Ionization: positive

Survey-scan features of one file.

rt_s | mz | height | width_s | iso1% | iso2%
1049 | 554.439 | 9.1e1 | 3 | - | -
1049 | 786.628 | 8.5e1 | 6 | - | -
1049 | 723.592 | 7.5e1 | 5 | - | -
1049 | 460.359 | 6.3e1 | 11 | - | -
1049 | 775.596 | 4.9e1 | 7 | - | -
1049 | 413.364 | 4.5e1 | 8 | - | -
1049 | 613.509 | 1.5e2 | 19 | - | -
1049 | 673.559 | 1.2e2 | 4 | - | -
1049 | 662.633 | 1.0e2 | 2 | - | -
1049 | 739.593 | 6.9e1 | 7 | - | -
1049 | 755.612 | 6.1e1 | 15 | - | -
1049 | 789.609 | 5.8e1 | 3 | - | -
1049 | 965.782 | 4.8e1 | 4 | - | -
1049 | 810.647 | 4.7e1 | 5 | - | -
1049 | 418.315 | 3.8e1 | 9 | - | -
1050 | 733.555 | 1.4e2 | 15 | 55 | -
1050 | 625.516 | 1.2e2 | 4 | - | -
1050 | 669.557 | 1.2e2 | 23 | - | -
1050 | 763.522 | 8.5e1 | 4 | - | -
1050 | 749.511 | 7.6e1 | 5 | - | -
1050 | 760.571 | 5.5e1 | 10 | - | -
1050 | 426.383 | 5.1e1 | 6 | - | -
1050 | 773.225 | 4.9e1 | 6 | - | -
1050 | 694.706 | 4.1e1 | 8 | - | -
1050 | 833.651 | 4.0e1 | 4 | - | -
1050 | 759.568 | 3.8e1 | 4 | - | -
1050 | 729.580 | 1.5e2 | 6 | - | -
1050 | 645.534 | 1.5e2 | 3 | - | -
1050 | 540.515 | 1.3e2 | 5 | - | -
1050 | 490.404 | 1.2e2 | 3 | - | -
1050 | 405.312 | 1.0e2 | 7 | - | -
1050 | 488.394 | 8.9e1 | 4 | - | -
1050 | 539.517 | 8.6e1 | 3 | - | -
1050 | 719.556 | 7.1e1 | 6 | - | -
1051 | 546.466 | 1.5e2 | 8 | - | -
1051 | 742.608 | 1.1e2 | 5 | - | -
1051 | 397.334 | 9.7e1 | 15 | - | -
1051 | 502.408 | 9.4e1 | 6 | - | -
1051 | 774.235 | 5.0e1 | 6 | - | -
1051 | 698.586 | 1.5e2 | 29 | - | -
1051 | 438.376 | 1.2e2 | 11 | - | -
1051 | 492.428 | 1.2e2 | 5 | - | -
1051 | 671.561 | 1.1e2 | 7 | - | -
1051 | 417.304 | 1.1e2 | 11 | - | -
1051 | 469.426 | 1.0e2 | 4 | - | -
1051 | 540.429 | 9.8e1 | 5 | - | -
1051 | 746.562 | 8.7e1 | 11 | - | -
1052 | 595.479 | 1.4e2 | 4 | - | -
1052 | 629.518 | 1.4e2 | 11 | - | -
1052 | 725.602 | 8.6e1 | 13 | - | -
1052 | 716.553 | 8.4e1 | 4 | - | -
1052 | 761.204 | 6.7e1 | 9 | - | -
1052 | 718.699 | 4.6e1 | 4 | - | -
1052 | 434.349 | 4.5e1 | 5 | - | -
1052 | 689.531 | 1.3e2 | 8 | - | -
1052 | 655.543 | 1.3e2 | 5 | - | -
1052 | 530.434 | 1.2e2 | 4 | - | -
1052 | 480.419 | 1.2e2 | 3 | - | -
1052 | 525.403 | 1.0e2 | 7 | - | -
1052 | 713.604 | 8.8e1 | 6 | - | -
1052 | 526.511 | 8.8e1 | 6 | - | -
1052 | 740.628 | 7.9e1 | 9 | - | -
1052 | 367.307 | 5.4e1 | 6 | - | -
1053 | 670.561 | 1.3e2 | 12 | - | -
1053 | 654.547 | 1.3e2 | 5 | - | -
1053 | 368.297 | 5.5e1 | 12 | - | -
1053 | 659.523 | 1.3e2 | 5 | - | -
1053 | 544.449 | 1.2e2 | 6 | - | -
1053 | 447.350 | 1.2e2 | 5 | - | -
1053 | 697.573 | 9.9e1 | 8 | - | -
1053 | 525.490 | 9.9e1 | 4 | - | -
1053 | 430.316 | 5.6e1 | 6 | - | -
1053 | 322.286 | 4.8e1 | 3 | - | -
1054 | 588.508 | 1.5e2 | 9 | - | -
1054 | 760.208 | 1.3e2 | 17 | - | -
1054 | 712.600 | 1.2e2 | 36 | - | -
1054 | 643.532 | 1.2e2 | 8 | - | -
1054 | 466.408 | 1.1e2 | 4 | - | -
1054 | 433.340 | 1.0e2 | 18 | - | -
1054 | 476.398 | 9.9e1 | 9 | - | -
1054 | 631.532 | 1.4e2 | 6 | - | -
1054 | 537.497 | 1.3e2 | 5 | - | -
1054 | 680.581 | 1.1e2 | 3 | - | -
1054 | 714.606 | 9.8e1 | 4 | - | -
1054 | 420.332 | 7.0e1 | 8 | - | -
1054 | 702.659 | 6.6e1 | 4 | - | -
1055 | 632.563 | 1.5e2 | 3 | - | -
1055 | 407.325 | 1.3e2 | 23 | - | -
1055 | 480.426 | 1.2e2 | 4 | - | -
1055 | 483.434 | 1.0e2 | 4 | - | -
1055 | 415.289 | 8.9e1 | 3 | - | -
1055 | 462.380 | 7.3e1 | 3 | - | -
1055 | 478.418 | 1.2e2 | 4 | - | -
1055 | 665.528 | 7.6e1 | 5 | - | -
1056 | 380.318 | 7.3e1 | 4 | - | -
1056 | 145.985 | 6.5e1 | 4 | - | -
1056 | 788.609 | 5.8e1 | 7 | - | -
1056 | 937.749 | 4.5e1 | 5 | - | -
1056 | 558.466 | 1.5e2 | 20 | - | -
1056 | 583.481 | 1.4e2 | 3 | - | -
